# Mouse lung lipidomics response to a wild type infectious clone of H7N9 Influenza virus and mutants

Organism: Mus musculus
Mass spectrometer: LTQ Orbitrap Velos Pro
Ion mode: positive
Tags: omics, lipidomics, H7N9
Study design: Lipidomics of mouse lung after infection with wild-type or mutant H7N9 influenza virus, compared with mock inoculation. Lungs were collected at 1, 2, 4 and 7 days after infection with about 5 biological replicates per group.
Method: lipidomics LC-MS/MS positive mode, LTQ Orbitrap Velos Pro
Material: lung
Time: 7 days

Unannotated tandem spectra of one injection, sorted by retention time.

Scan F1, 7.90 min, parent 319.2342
# mass  Int.
116.070  271
187.143  1000
301.213  16
319.232  104

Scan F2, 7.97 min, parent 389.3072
# mass  Int.
85.025  86
144.978  183
209.181  68
311.148  81
312.234  166
329.297  131
330.350  279
332.142  302
333.128  1000
371.326  98

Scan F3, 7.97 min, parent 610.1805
# mass  Int.
149.044  153
221.083  287
239.094  117
281.050  140
285.008  311
299.060  188
355.068  1000
400.982  105
415.034  85
425.323  87

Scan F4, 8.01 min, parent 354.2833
# mass  Int.
103.042  1000
175.095  778
255.321  15
266.916  29
291.231  12
309.280  75
319.194  18
336.250  112
337.219  435
337.882  14

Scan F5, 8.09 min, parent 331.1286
# mass  Int.
83.045  100
175.017  666
181.073  76
185.107  255
231.068  422
252.990  156
254.944  99
271.206  79
275.106  1000
313.307  123

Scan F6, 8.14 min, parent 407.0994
# mass  Int.
154.969  23
239.004  31
253.186  25
347.233  21
349.232  34
351.020  1000
362.239  52
371.313  27
388.397  30
389.265  201

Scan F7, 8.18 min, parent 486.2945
# mass  Int.
315.240  103
381.242  48
383.447  50
387.145  1000
388.201  43
423.310  212
426.193  39
441.275  650
468.401  72
469.331  69

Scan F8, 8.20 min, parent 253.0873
# mass  Int.
169.021  83
179.188  57
193.015  64
195.056  321
197.198  69
207.135  146
211.042  406
217.156  335
225.144  86
235.151  1000

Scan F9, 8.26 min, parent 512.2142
# mass  Int.
449.305  122
452.075  60
453.267  91
454.320  64
467.413  196
468.377  30
477.275  31
494.177  152
495.351  1000
496.093  44

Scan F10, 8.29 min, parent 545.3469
# mass  Int.
257.181  158
464.311  222
482.349  439
484.937  186
487.261  207
499.260  157
500.236  427
509.118  262
527.380  1000
528.530  676

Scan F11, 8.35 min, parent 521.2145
# mass  Int.
303.184  323
433.169  150
447.234  530
448.283  611
458.010  219
461.148  295
465.299  151
476.307  180
503.496  1000
504.424  384

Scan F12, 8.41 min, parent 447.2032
# mass  Int.
141.038  104
289.060  193
297.209  31
307.134  54
335.097  32
353.205  632
391.154  1000
392.026  37
429.350  45
431.128  267

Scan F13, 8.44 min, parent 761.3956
# mass  Int.
183.967  58
199.054  80
201.142  256
242.165  100
520.357  77
576.654  149
615.426  69
617.373  491
619.397  1000
743.520  67

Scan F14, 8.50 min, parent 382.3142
# mass  Int.
103.058  1000
175.124  500
319.395  97
322.151  56
323.363  60
326.133  36
337.289  308
339.105  47
364.370  427
365.308  167

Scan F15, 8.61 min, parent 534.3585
# mass  Int.
288.907  57
320.111  75
321.114  47
375.169  182
376.173  864
377.176  1000
432.236  259
433.238  597
474.866  87
489.300  166

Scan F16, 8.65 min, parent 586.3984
# mass  Int.
431.235  251
487.280  1000
505.317  103
523.458  166
526.298  254
541.661  129
545.287  92
568.371  333
569.460  273
586.402  102

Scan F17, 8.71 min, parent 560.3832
# mass  Int.
431.374  164
438.652  119
487.303  794
497.410  250
500.215  247
515.392  236
517.034  139
524.422  155
542.358  1000
543.413  570

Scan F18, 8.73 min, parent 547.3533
# mass  Int.
362.361  212
448.340  81
487.347  493
488.386  151
489.377  86
502.278  932
515.313  105
528.706  80
529.395  642
530.420  1000

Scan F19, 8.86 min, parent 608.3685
# mass  Int.
410.998  330
423.402  364
510.592  656
545.485  454
548.385  309
552.283  389
563.362  735
573.143  338
590.560  1000
591.401  875

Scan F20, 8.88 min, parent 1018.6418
# mass  Int.
531.302  754
532.323  1000
664.460  72
878.706  82
879.691  91
907.889  102
943.323  75
965.870  113
1000.473  466
1001.459  144

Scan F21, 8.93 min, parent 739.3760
# mass  Int.
531.397  302
545.402  445
553.506  273
554.432  879
641.454  946
654.228  289
664.444  360
666.220  204
701.659  215
721.430  1000

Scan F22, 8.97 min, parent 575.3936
# mass  Int.
477.429  116
487.393  364
488.358  1000
494.099  123
512.329  265
519.159  120
529.284  140
530.410  618
533.427  178
557.425  393

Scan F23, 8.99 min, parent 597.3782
# mass  Int.
412.487  138
497.730  193
534.412  128
540.315  144
541.243  148
552.400  222
561.284  128
567.302  147
579.305  1000
580.399  127

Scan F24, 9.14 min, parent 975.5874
# mass  Int.
319.207  207
375.176  584
376.196  380
377.271  152
431.245  444
432.184  502
487.319  932
488.364  1000
489.386  502
957.562  232

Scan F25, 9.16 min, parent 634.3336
# mass  Int.
141.126  48
506.254  235
520.251  551
532.306  102
536.392  57
551.297  251
565.327  1000
566.194  67
616.253  61
617.415  859

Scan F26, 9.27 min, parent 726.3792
# mass  Int.
532.680  250
536.332  217
585.842  231
628.624  1000
634.199  205
639.536  331
663.458  301
666.406  328
681.782  252
708.380  562

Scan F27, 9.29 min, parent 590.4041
# mass  Int.
291.318  27
485.308  44
503.284  26
527.300  25
529.244  23
545.298  38
549.214  36
572.431  118
573.421  1000
582.005  109

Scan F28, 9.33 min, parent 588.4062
# mass  Int.
488.426  159
489.397  157
507.428  181
525.302  423
531.323  204
543.241  272
556.108  128
570.372  1000
571.440  298
588.405  177

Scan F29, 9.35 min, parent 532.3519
# mass  Int.
319.108  46
375.170  1000
431.232  800
487.294  272
532.350  43

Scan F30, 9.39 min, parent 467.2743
# mass  Int.
353.213  63
396.330  65
407.175  146
409.200  62
411.133  193
414.296  62
422.194  164
448.662  179
449.379  1000
450.290  134

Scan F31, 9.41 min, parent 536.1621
# mass  Int.
149.044  484
221.083  110
223.062  137
281.050  827
299.060  1000
341.016  114
344.974  151
359.026  164
415.034  637
434.242  129

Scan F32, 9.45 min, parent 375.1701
# mass  Int.
263.045  491
319.108  1000
375.170  518

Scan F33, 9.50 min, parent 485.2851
# mass  Int.
359.169  196
395.277  204
396.322  721
397.173  182
422.333  339
424.852  164
429.220  612
440.402  345
467.483  672
468.303  1000

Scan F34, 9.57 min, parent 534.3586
# mass  Int.
195.001  48
320.112  80
375.169  223
376.174  726
377.176  924
432.236  463
433.238  1000
488.300  60
489.301  415
534.358  78

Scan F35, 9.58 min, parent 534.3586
# mass  Int.
431.267  22
432.271  130
433.280  197
487.518  46
488.389  409
489.333  1000
489.946  59

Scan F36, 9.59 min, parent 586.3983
# mass  Int.
362.328  55
431.185  138
487.258  1000
488.432  56
523.234  90
526.260  171
541.439  44
545.289  52
568.387  109
569.419  254

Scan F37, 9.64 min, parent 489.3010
# mass  Int.
300.315  18
319.105  31
320.111  100
321.113  72
375.169  79
376.173  595
377.176  1000
408.129  18
432.235  94
433.240  329

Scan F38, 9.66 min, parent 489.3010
# mass  Int.
375.181  12
376.190  59
377.195  109
431.366  31
432.257  300
433.257  1000
434.320  12
471.332  15

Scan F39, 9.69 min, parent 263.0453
# mass  Int.
109.136  131
149.164  138
189.144  110
203.148  204
205.031  220
208.932  106
217.263  198
221.274  144
245.145  1000
246.200  99

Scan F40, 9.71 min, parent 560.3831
# mass  Int.
461.349  541
462.122  243
467.371  175
479.318  174
487.315  1000
497.400  405
515.380  564
518.368  157
542.493  891
543.410  647

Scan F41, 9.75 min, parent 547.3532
# mass  Int.
362.232  208
405.402  119
487.415  289
488.344  163
489.375  79
500.910  85
502.272  1000
529.293  689
530.479  817
538.650  68

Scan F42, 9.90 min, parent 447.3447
# mass  Int.
99.050  113
141.023  409
211.012  208
289.064  479
307.138  220
311.180  1000
312.235  82
391.140  232
429.357  117
431.105  755

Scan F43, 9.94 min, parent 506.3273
# mass  Int.
100.112  44
123.079  34
365.196  32
375.172  71
376.174  382
377.177  519
431.220  42
432.236  221
433.239  1000
489.301  621

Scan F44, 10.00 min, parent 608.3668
# mass  Int.
337.254  237
503.287  326
510.474  489
545.444  296
548.255  404
550.311  350
552.339  296
563.379  513
590.371  948
591.283  1000

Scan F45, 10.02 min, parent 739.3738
# mass  Int.
545.413  399
554.591  323
609.540  218
641.510  1000
652.483  184
664.401  219
679.512  543
696.139  202
721.423  445
722.750  210

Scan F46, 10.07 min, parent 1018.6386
# mass  Int.
531.330  452
532.469  1000
636.267  341
754.192  177
821.528  183
958.355  173
977.697  241
1000.053  297
1000.716  395
1001.475  367

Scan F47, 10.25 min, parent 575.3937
# mass  Int.
390.345  375
432.217  179
487.341  210
488.314  1000
490.306  163
517.403  296
530.400  960
557.386  566
558.310  398
566.636  147

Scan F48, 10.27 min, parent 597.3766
# mass  Int.
355.092  310
356.062  377
393.167  329
411.440  293
465.431  295
505.370  277
552.240  796
553.260  389
579.353  1000
580.333  647

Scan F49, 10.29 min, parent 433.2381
# mass  Int.
98.984  1000
149.022  19
208.952  83
210.949  106
264.047  21
313.270  21
320.110  74
321.113  109
376.173  54
377.176  167

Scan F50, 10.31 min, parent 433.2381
# mass  Int.
275.186  27
289.134  26
318.873  27
320.871  196
322.858  146
375.198  31
376.170  342
377.165  1000
388.161  34
415.287  76

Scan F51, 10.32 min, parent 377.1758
# mass  Int.
263.045  63
264.048  183
265.050  242
319.107  46
320.111  416
321.113  983
377.176  1000

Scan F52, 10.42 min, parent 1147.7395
# mass  Int.
639.417  403
643.887  657
661.401  643
1026.983  584
1062.648  476
1072.377  501
1115.725  396
1129.998  1000
1130.737  459
1132.612  465

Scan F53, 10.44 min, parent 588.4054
# mass  Int.
488.248  673
489.399  698
490.396  280
525.416  459
531.222  272
543.313  266
552.568  272
553.506  268
570.339  1000
571.328  636

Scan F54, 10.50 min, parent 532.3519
# mass  Int.
319.108  42
375.170  1000
431.232  774
487.294  271
532.352  50

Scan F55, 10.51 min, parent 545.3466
# mass  Int.
135.153  306
153.162  342
261.153  396
375.174  156
468.329  138
482.380  134
489.197  148
503.481  143
527.475  1000
528.357  131

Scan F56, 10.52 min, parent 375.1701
# mass  Int.
263.045  1000
319.108  844
375.170  184

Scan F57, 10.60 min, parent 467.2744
# mass  Int.
341.264  103
407.244  187
409.139  205
421.401  349
422.360  286
431.229  117
432.118  99
449.231  1000
450.254  332
458.922  112

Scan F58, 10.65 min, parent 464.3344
# mass  Int.
217.156  109
243.126  234
297.072  105
298.122  161
387.285  122
408.157  736
409.173  99
419.244  350
446.341  364
447.141  1000

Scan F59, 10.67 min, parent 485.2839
# mass  Int.
134.098  10
165.092  14
184.067  9
231.807  11
237.121  12
353.777  9
356.094  9
407.869  12
455.132  10
485.278  1000

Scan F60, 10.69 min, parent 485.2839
# mass  Int.
359.287  491
392.913  198
419.501  150
422.398  416
425.242  274
429.270  315
440.505  339
467.207  1000
468.391  628
477.194  295

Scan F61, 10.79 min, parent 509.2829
# mass  Int.
95.085  9
116.967  16
129.885  7
195.002  18
246.254  7
313.273  9
346.850  7
453.214  109
454.219  15
509.276  1000

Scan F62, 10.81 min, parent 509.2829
# mass  Int.
337.331  323
422.350  251
449.162  169
453.281  363
454.064  164
464.277  307
465.368  172
473.468  242
491.211  1000
492.366  321

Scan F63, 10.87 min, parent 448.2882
# mass  Int.
290.040  22
313.277  97
329.099  112
361.164  17
385.210  27
393.083  114
403.175  1000
403.826  42
430.399  47
432.123  56

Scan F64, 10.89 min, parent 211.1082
# mass  Int.
99.044  54
147.185  113
149.065  71
151.005  148
155.057  81
165.135  253
169.076  146
175.040  113
193.183  1000
193.977  86

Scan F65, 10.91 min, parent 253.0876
# mass  Int.
59.090  146
141.082  68
169.085  91
193.147  77
195.056  280
197.109  84
207.217  137
211.011  421
217.158  210
235.125  1000

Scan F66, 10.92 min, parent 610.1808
# mass  Int.
149.044  156
221.083  272
239.094  123
281.050  151
285.008  289
299.060  205
355.068  1000
400.983  118
415.035  89
418.994  69

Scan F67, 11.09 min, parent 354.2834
# mass  Int.
103.068  1000
175.096  743
255.216  11
266.986  41
295.194  13
309.221  59
319.237  12
336.239  99
337.227  388
337.856  22

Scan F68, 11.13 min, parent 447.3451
# mass  Int.
99.118  126
141.079  661
149.004  122
289.162  760
307.234  398
384.357  71
387.274  54
402.243  69
429.393  215
431.087  1000

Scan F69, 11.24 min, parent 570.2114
# mass  Int.
311.158  92
385.236  918
391.250  39
449.245  152
465.276  77
483.293  77
507.396  60
525.320  85
552.268  1000
553.428  532

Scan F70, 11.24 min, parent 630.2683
# mass  Int.
95.085  24
165.030  61
181.024  37
195.040  325
313.118  69
369.048  92
369.180  88
425.110  1000
431.214  25
481.172  645

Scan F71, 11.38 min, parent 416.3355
# mass  Int.
144.971  485
219.200  256
237.167  350
255.104  154
339.207  762
353.320  177
357.233  1000
371.181  322
398.217  221
399.192  122

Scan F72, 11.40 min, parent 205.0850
# mass  Int.
121.107  124
143.178  121
146.967  185
149.017  529
163.007  522
164.017  848
169.101  126
177.134  232
187.082  987
188.147  1000

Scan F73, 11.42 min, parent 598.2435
# mass  Int.
413.378  256
449.112  1000
494.311  187
516.397  215
535.545  242
540.273  306
552.851  189
553.470  528
580.318  656
581.330  352

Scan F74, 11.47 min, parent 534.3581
# mass  Int.
195.002  159
375.170  96
376.173  403
377.176  514
432.236  402
433.237  1000
474.871  94
488.297  139
489.301  850
534.357  353

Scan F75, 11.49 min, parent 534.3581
# mass  Int.
194.945  18
431.268  16
432.275  87
433.273  176
442.323  16
488.346  161
489.341  1000
490.194  15
516.328  58
517.428  22

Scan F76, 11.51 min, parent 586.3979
# mass  Int.
431.300  185
487.177  519
488.239  193
505.432  179
523.341  462
526.324  167
528.401  173
541.463  380
568.420  443
569.469  1000

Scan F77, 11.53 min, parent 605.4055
# mass  Int.
265.276  94
267.197  68
321.303  34
531.410  27
545.479  24
546.386  160
547.349  1000
560.394  60
587.401  65
588.393  42

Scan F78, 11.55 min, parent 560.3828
# mass  Int.
403.246  259
450.371  259
462.390  128
479.351  278
487.307  161
497.411  223
504.481  108
515.426  1000
542.381  449
543.479  525

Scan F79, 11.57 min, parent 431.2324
# mass  Int.
208.968  16
318.960  102
320.919  160
343.019  51
375.166  1000
375.814  62
386.319  11
413.375  22

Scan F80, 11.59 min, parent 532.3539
# mass  Int.
319.108  44
375.170  1000
431.233  770
487.295  274
532.352  52

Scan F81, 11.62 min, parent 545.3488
# mass  Int.
184.110  350
323.375  296
351.114  296
440.325  303
482.499  583
499.436  335
509.485  411
527.302  1000
528.355  949
535.851  371

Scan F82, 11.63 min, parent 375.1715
# mass  Int.
263.045  1000
319.108  827
375.170  185

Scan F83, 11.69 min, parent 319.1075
# mass  Int.
116.070  34
187.143  181
263.045  1000
319.108  341

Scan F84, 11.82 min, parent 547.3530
# mass  Int.
362.286  141
475.315  76
487.299  610
488.367  204
501.405  114
502.337  650
529.384  863
530.445  1000
538.296  175
539.049  76

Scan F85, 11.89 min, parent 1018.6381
# mass  Int.
531.317  829
532.327  1000
533.108  49
623.371  28
728.118  32
832.597  31
878.576  52
949.314  30
963.548  25
990.527  29

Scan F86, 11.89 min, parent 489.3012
# mass  Int.
183.028  40
263.044  92
264.048  145
265.050  85
319.108  194
320.111  695
321.113  640
375.169  93
376.173  657
377.176  1000

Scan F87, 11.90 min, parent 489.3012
# mass  Int.
375.242  14
376.168  70
377.166  116
431.237  27
432.268  317
433.219  1000
433.908  46
472.337  12

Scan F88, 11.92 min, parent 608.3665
# mass  Int.
184.114  302
510.289  728
533.415  310
548.240  350
550.380  298
552.345  495
563.387  270
573.127  273
590.506  1000
591.487  549

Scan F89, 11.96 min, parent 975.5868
# mass  Int.
319.078  82
375.148  471
376.148  402
377.187  157
431.238  293
432.223  489
433.257  228
487.275  636
488.293  1000
489.297  583

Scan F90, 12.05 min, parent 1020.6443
# mass  Int.
327.799  529
516.273  333
532.896  1000
533.528  852
572.360  430
833.956  323
835.823  605
887.702  294
911.566  338
922.595  596

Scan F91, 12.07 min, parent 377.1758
# mass  Int.
117.009  14
263.046  66
264.048  250
265.051  358
319.109  26
320.111  375
321.113  1000
375.149  11
377.177  710

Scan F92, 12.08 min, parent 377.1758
# mass  Int.
195.179  13
263.150  12
264.125  22
265.120  25
319.157  101
320.153  579
321.130  1000
321.906  33
359.387  29

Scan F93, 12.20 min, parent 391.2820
# mass  Int.
71.099  120
113.046  330
148.978  1000
166.950  176
261.054  231
279.115  888
279.815  28
331.309  17
335.068  27
373.296  74

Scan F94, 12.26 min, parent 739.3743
# mass  Int.
467.318  170
545.437  193
554.537  604
598.878  168
641.594  649
665.463  216
676.484  337
679.612  149
721.329  1000
722.065  154

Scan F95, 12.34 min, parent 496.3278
# mass  Int.
104.057  61
105.057  23
184.008  198
185.016  83
186.025  65
451.328  40
476.348  33
477.339  158
478.349  1000
479.297  52

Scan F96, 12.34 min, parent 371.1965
# mass  Int.
101.059  35
116.967  53
159.020  120
195.035  403
215.082  207
268.948  32
310.995  37
329.006  41
353.042  16
371.196  1000

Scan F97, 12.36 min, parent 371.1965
# mass  Int.
128.967  168
147.045  131
158.989  447
195.019  180
215.026  1000
241.163  199
259.145  507
329.022  723
353.146  316
355.094  290

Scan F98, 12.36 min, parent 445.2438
# mass  Int.
118.918  48
149.044  199
167.053  51
324.989  52
333.086  156
341.017  232
359.028  325
365.215  48
387.231  46
389.149  1000

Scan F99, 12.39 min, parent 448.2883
# mass  Int.
243.046  81
290.230  28
313.302  190
329.223  115
385.322  22
392.241  91
403.191  1000
430.311  25
431.287  21
432.196  49

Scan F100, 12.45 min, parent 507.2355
# mass  Int.
104.106  93
146.981  94
176.991  425
184.072  150
195.002  1000
269.038  105
313.272  401
314.275  347
415.219  109
416.224  110

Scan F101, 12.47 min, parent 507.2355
# mass  Int.
194.985  737
198.139  190
383.378  139
415.278  531
416.261  251
421.282  130
445.371  137
463.280  352
489.322  1000
490.332  927

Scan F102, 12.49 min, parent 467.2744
# mass  Int.
243.000  110
261.024  135
371.225  308
389.205  592
417.227  149
421.391  128
422.457  215
435.170  449
449.266  1000
450.375  138

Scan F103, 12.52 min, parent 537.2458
# mass  Int.
149.044  772
150.043  194
184.072  283
281.049  708
282.050  717
299.060  932
300.060  1000
345.975  256
415.034  213
416.034  743

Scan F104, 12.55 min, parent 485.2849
# mass  Int.
106.867  13
121.064  15
146.919  11
184.071  26
238.136  15
370.925  15
371.867  12
375.843  15
429.490  14
485.278  1000

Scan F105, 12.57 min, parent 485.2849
# mass  Int.
359.323  1000
421.424  182
422.357  192
425.348  181
427.406  389
429.304  241
440.377  670
467.370  925
468.287  462
477.003  365

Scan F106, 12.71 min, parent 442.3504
# mass  Int.
109.061  108
144.981  453
221.152  329
239.182  1000
245.162  332
263.200  282
379.270  125
383.264  868
397.274  520
424.244  177

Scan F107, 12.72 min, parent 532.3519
# mass  Int.
104.107  26
146.981  22
319.107  44
375.170  1000
431.232  773
487.294  254
532.350  39

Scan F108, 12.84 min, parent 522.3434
# mass  Int.
104.107  58
105.110  12
151.028  13
184.072  1000
185.076  343
186.077  241
461.203  10
504.333  31
522.344  55

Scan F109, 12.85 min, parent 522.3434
# mass  Int.
183.987  980
185.000  327
186.007  225
337.269  35
459.334  14
477.388  17
502.435  34
503.348  309
504.346  1000
505.234  35

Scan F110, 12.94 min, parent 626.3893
# mass  Int.
441.435  831
542.451  127
563.399  212
566.440  273
568.489  1000
570.397  151
581.427  190
590.560  147
608.420  559
609.335  259

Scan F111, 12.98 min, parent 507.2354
# mass  Int.
195.021  260
383.289  317
408.467  197
415.187  306
449.387  198
462.389  243
472.363  168
488.340  530
489.373  1000
490.433  243

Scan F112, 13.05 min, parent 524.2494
# mass  Int.
104.106  34
106.049  47
120.966  333
145.997  50
164.007  547
184.072  115
339.288  80
361.272  358
383.253  492
481.229  1000

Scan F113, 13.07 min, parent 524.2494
# mass  Int.
163.913  68
339.344  136
383.342  47
401.312  62
463.295  25
479.212  87
481.243  1000
482.257  63
505.390  23
506.280  213

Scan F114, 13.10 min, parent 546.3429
# mass  Int.
104.106  451
105.110  125
167.979  94
184.072  1000
185.076  364
186.077  216
485.200  100
503.211  40
528.331  109
546.342  278

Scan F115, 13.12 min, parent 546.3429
# mass  Int.
183.989  169
184.994  60
185.934  28
361.318  55
485.224  68
526.357  37
527.382  97
528.356  1000
529.337  385
529.970  24

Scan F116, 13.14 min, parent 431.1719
# mass  Int.
215.124  113
241.189  165
271.209  289
279.123  140
318.997  368
320.942  396
335.197  932
343.015  135
353.317  63
375.142  1000

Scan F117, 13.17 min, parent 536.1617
# mass  Int.
149.044  615
167.055  139
184.072  459
221.083  112
223.062  103
281.050  775
299.060  1000
344.974  275
359.027  151
415.034  363

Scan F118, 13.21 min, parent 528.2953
# mass  Int.
385.336  50
386.351  63
387.328  306
465.451  17
467.294  15
483.252  13
508.364  38
510.341  1000
511.450  36
